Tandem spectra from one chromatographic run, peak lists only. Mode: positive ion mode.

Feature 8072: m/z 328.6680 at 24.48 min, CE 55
62.533 : 753; 66.316 : 845; 70.566 : 819; 79.825 : 772; 100.464 : 919; 110.445 : 927; 165.900 : 999

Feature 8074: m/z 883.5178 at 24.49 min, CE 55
74.958 : 631; 95.059 : 758; 123.014 : 777; 497.519 : 999; 530.662 : 712; 580.537 : 791; 783.154 : 809

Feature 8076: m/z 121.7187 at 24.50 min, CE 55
57.855 : 813; 59.431 : 922; 64.824 : 880; 67.079 : 999; 68.956 : 917; 71.478 : 930; 80.837 : 990

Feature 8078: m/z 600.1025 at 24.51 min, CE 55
67.024 : 749; 109.077 : 999; 363.295 : 959; 533.107 : 994

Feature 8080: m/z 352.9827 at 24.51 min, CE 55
53.941 : 706; 98.095 : 928; 107.053 : 877; 208.140 : 999; 294.998 : 949

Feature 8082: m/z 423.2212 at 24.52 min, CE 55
205.877 : 999; 302.686 : 918; 305.184 : 875; 341.780 : 907

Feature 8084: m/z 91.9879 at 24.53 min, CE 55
55.633 : 807; 55.838 : 999; 88.181 : 904

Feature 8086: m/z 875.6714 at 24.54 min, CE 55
66.962 : 885; 130.015 : 713; 176.037 : 781; 462.897 : 892; 498.190 : 999; 554.708 : 903; 749.018 : 885; 792.785 : 825

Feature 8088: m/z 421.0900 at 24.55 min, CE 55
62.729 : 767; 96.010 : 983; 98.740 : 999; 218.029 : 997; 237.522 : 842; 261.006 : 951

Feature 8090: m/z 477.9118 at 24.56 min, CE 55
87.307 : 846; 106.391 : 999; 280.384 : 959; 467.534 : 958

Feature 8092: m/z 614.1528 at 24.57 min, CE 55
127.930 : 845; 169.811 : 863; 340.394 : 714; 483.998 : 999; 558.531 : 819; 589.537 : 849

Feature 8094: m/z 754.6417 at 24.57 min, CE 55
55.665 : 714; 60.752 : 780; 65.157 : 744; 67.298 : 767; 68.308 : 928; 72.183 : 766; 76.273 : 783; 81.385 : 819; 117.661 : 844; 168.615 : 999; 178.930 : 809; 266.019 : 880

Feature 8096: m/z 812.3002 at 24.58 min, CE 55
112.888 : 942; 119.881 : 875; 139.021 : 889; 165.813 : 875; 422.052 : 999

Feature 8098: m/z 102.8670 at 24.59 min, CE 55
53.866 : 928; 55.554 : 936; 60.342 : 999

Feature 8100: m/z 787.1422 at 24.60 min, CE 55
181.812 : 901; 407.497 : 866; 508.833 : 924; 605.062 : 944; 737.869 : 999

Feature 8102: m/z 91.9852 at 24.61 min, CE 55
62.915 : 886; 86.434 : 999

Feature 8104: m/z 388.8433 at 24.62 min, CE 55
68.407 : 937; 68.784 : 848; 75.572 : 858; 95.013 : 999

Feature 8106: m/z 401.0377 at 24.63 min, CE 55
74.005 : 905; 120.144 : 978; 286.741 : 909; 379.176 : 999

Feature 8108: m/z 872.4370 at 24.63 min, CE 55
112.972 : 827; 158.119 : 782; 195.992 : 904; 625.022 : 789; 632.062 : 881; 738.054 : 999; 808.082 : 970; 823.688 : 850

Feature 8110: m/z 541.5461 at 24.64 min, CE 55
65.640 : 820; 86.209 : 865; 99.746 : 995; 128.210 : 936; 148.251 : 951; 238.472 : 999

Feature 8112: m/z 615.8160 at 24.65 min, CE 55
51.696 : 674; 54.714 : 795; 62.748 : 752; 69.414 : 861; 72.526 : 900; 75.192 : 710; 76.425 : 793; 80.018 : 779; 89.524 : 736; 90.372 : 737; 107.451 : 688; 118.556 : 722; 409.034 : 999

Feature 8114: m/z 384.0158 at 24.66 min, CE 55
50.726 : 882; 51.095 : 784; 52.109 : 766; 55.179 : 829; 59.622 : 992; 64.229 : 789; 84.299 : 952; 116.812 : 984; 249.168 : 999

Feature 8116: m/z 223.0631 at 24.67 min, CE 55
50.991 : 884; 59.844 : 999; 85.419 : 994; 87.823 : 953

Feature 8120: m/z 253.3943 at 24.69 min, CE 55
98.828 : 988; 153.623 : 843; 175.041 : 999; 187.979 : 888

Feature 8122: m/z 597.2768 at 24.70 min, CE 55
50.449 : 810; 123.219 : 996; 392.655 : 999

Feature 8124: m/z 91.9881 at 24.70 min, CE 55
50.165 : 898; 52.268 : 815; 55.515 : 924; 56.469 : 853; 60.348 : 916; 67.374 : 860; 72.634 : 946; 82.193 : 920; 88.610 : 999

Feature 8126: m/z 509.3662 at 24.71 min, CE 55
68.980 : 696; 87.943 : 999; 97.036 : 766; 474.964 : 861

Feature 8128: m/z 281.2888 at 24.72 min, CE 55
64.279 : 791; 73.325 : 820; 74.179 : 818; 74.757 : 826; 263.390 : 999

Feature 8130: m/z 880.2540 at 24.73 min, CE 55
62.741 : 702; 72.493 : 874; 102.653 : 902; 102.864 : 749; 152.527 : 999; 203.467 : 898; 462.004 : 940

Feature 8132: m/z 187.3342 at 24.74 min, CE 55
54.165 : 855; 57.203 : 888; 61.868 : 999; 73.054 : 954; 81.416 : 927; 123.100 : 981; 142.529 : 974

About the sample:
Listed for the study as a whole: Human (Intestinal bacteria), Mouse (Intestinal bacteria), Bacteroides (B.fragilis and B.thetaiotaomicron)
Instrument: Thermo Q-Exactive HF
Treatment: 13C-labelled inulin tracer
Material: culture medium supernatant
Method: Fmoc-derivatization-LC-HRMS
Time: 24 h
Data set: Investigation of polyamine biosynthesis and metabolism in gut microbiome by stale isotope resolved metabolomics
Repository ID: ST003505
